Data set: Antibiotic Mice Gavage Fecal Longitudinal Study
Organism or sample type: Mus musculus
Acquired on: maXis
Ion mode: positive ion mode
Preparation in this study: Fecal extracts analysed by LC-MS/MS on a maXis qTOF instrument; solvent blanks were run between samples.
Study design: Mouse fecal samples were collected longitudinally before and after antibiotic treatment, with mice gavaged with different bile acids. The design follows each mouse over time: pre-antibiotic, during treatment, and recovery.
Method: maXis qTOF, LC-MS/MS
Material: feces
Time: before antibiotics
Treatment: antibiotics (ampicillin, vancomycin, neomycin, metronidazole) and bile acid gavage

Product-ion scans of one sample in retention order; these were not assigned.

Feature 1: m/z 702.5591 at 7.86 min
348.2842 100
349.2865 21
377.2632 42
378.2692 10

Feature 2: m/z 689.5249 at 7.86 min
331.2261 4
332.2234 6
335.2516 22
336.2600 3
363.2497 3
377.1985 2
377.2633 100
378.2675 21
379.2669 3

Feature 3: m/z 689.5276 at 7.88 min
331.2276 4
332.2236 4
335.2526 19
336.2555 5
336.2825 2
348.2816 4
377.2617 100
378.2655 23
379.2682 4

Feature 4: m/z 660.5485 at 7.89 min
323.1944 2
331.2296 4
332.2188 3
335.2534 17
336.2518 3
336.2803 3
346.2098 2
347.2553 6
348.2120 3
348.2854 100
349.2273 4
349.2850 15
350.2913 3
658.4349 4

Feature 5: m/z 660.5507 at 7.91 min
105.0681 5
107.0859 7
133.1051 4
175.1049 5
184.0868 5
191.0560 4
191.1324 6
201.1624 6
240.0601 4
259.1859 4
277.2063 7
279.2198 5
320.1816 4
329.1667 4
331.2243 7
332.2190 8
335.2506 44
336.2605 5
348.2836 100
349.2296 5
349.2925 30
350.2838 7
351.2452 6
377.2628 7
396.2162 5

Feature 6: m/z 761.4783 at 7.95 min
107.0699 5
107.0837 7
109.0988 6
147.0958 6
151.0769 5
163.1064 6
167.1054 6
184.0726 15
185.0889 6
195.0987 5
215.1628 7
314.2792 6
325.1411 6
335.2482 8
398.1996 8
431.3578 8
447.3254 5
463.2666 10
464.2715 5
535.0133 6
664.4682 8
717.4698 7
743.4414 7
746.3558 6
761.4764 100

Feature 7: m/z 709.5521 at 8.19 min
87.0363 7
111.0872 5
123.1187 6
135.0560 5
149.1320 4
151.0575 5
199.1794 5
245.1181 5
279.1089 6
284.1719 5
299.2831 5
321.2118 5
326.1711 5
331.9928 5
333.0608 5
353.2653 100
354.2680 28
357.2786 5
371.1416 4
377.2276 9
377.2647 18
378.2731 8
379.2784 88
380.2848 15
381.2803 5
490.2946 5
707.4950 6

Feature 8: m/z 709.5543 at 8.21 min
227.1009 2
279.2281 2
342.2106 2
349.1997 5
349.2410 2
349.2815 4
350.2647 8
351.2534 4
351.2848 4
353.2627 100
354.2384 3
354.2718 7
355.2668 5
379.2801 52
380.2254 3
380.2860 10
707.4128 2

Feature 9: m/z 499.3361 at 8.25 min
110.0393 6
130.0671 5
135.1174 5
136.0908 5
145.1066 5
177.0813 5
187.0846 5
219.9996 5
251.0367 5
330.1608 5
481.3289 5
481.3593 6
497.3497 8
499.3362 100

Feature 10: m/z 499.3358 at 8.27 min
95.0864 4
120.9636 2
121.8784 2
139.9548 2
157.1030 2
184.0713 8
190.0879 2
209.1453 2
217.1698 2
219.1127 2
253.1909 2
309.1332 3
322.2732 3
332.0886 3
352.1948 3
481.3239 4
483.3368 2
484.2993 3
497.2421 2
499.3360 100

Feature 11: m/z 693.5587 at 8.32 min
335.2546 2
337.2687 100
338.2718 22
339.2829 3
379.2810 67
380.2821 13

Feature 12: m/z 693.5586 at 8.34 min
337.2682 100
338.2703 21
339.2708 3
379.2780 59
380.2807 14
381.2845 2

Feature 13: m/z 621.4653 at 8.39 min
91.0556 6
125.9912 7
168.0018 6
177.0487 6
186.0901 6
186.9558 9
209.1555 7
228.8993 6
265.1411 7
266.1682 6
285.9414 8
290.0045 6
331.9507 10
333.9420 7
336.9517 6
337.1929 12
337.2310 44
353.9567 10
393.9670 22
413.9742 12
415.9708 20
455.9857 20
475.9930 22
477.9836 47
540.0031 86
541.0052 8
558.0090 34
621.4644 100

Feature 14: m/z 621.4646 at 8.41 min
145.1018 5
269.9348 12
270.9896 6
287.9550 9
289.9399 5
290.9263 5
291.9346 9
307.2182 16
331.9529 10
337.2326 54
338.2385 21
351.9623 6
353.9531 5
393.9677 25
411.9784 7
413.9702 15
415.9731 6
455.9878 17
457.9832 8
475.9862 11
477.9823 29
478.9845 5
493.9929 7
540.0016 81
541.0114 12
558.0159 19
559.0173 6
621.4631 100

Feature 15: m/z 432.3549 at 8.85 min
123.0804 6
141.0671 4
150.0660 35
151.0740 100
152.0771 9
163.1151 5
164.0839 4
177.0880 7
191.1037 24
194.1073 5
215.1420 5
216.1080 4
231.1360 4
414.3453 16
415.3401 5

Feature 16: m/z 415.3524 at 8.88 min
107.0810 3
123.0448 4
123.0822 6
125.1317 3
135.0800 7
144.0963 3
145.1061 3
149.0950 6
151.0751 100
152.0774 10
162.0694 4
166.0892 3
173.1282 3
176.0847 7
177.0915 13
178.0967 3
191.1051 33
192.1042 5
205.1209 11
206.1211 3
217.0881 3
218.1228 3
219.0981 3
219.1390 3
235.1094 5

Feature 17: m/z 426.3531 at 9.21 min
83.0509 6
85.0298 8
107.0855 8
123.0428 5
137.0918 7
139.0775 5
149.0943 10
159.1204 4
163.0733 6
163.1165 5
165.0921 100
166.0962 8
169.0730 7
175.1088 7
177.0890 10
191.1031 6
203.1087 5
205.1213 12
205.2008 4
252.1930 5

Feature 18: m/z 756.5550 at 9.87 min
161.1293 4
184.0751 13
336.1160 4
394.2668 4
422.3131 4
756.5629 100

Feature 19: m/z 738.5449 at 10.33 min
161.0915 6
738.5389 100

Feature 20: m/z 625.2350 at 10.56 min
104.9960 4
190.9026 5
268.9456 3
345.2769 4
457.3217 7
497.0146 4
563.4492 4
589.1302 3
621.8109 4
622.0207 100
623.0275 35

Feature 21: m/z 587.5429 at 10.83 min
104.9899 9
138.9048 6
196.8634 6
356.1868 4
411.0924 5
423.4016 5
471.3452 5
587.5465 100

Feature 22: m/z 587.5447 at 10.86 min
104.9895 5
132.9870 7
135.0069 4
228.9218 3
471.2859 4
471.3410 8
587.5461 100

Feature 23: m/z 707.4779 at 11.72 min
132.9840 5
158.9794 5
263.2290 6
325.1939 6
337.2727 11
359.2588 10
531.2977 6
551.3311 10
552.2885 6
607.3895 11
639.4239 13
639.4915 100
640.4960 39
641.5179 11
663.4529 7

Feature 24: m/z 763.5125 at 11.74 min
98.0695 5
101.0713 100
102.0661 7
177.1044 5
639.4868 34
640.5025 11

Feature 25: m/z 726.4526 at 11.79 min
208.8875 3
216.9180 3
611.0792 2
685.3578 7
685.4342 100
686.4319 38
687.4412 13
704.4407 2
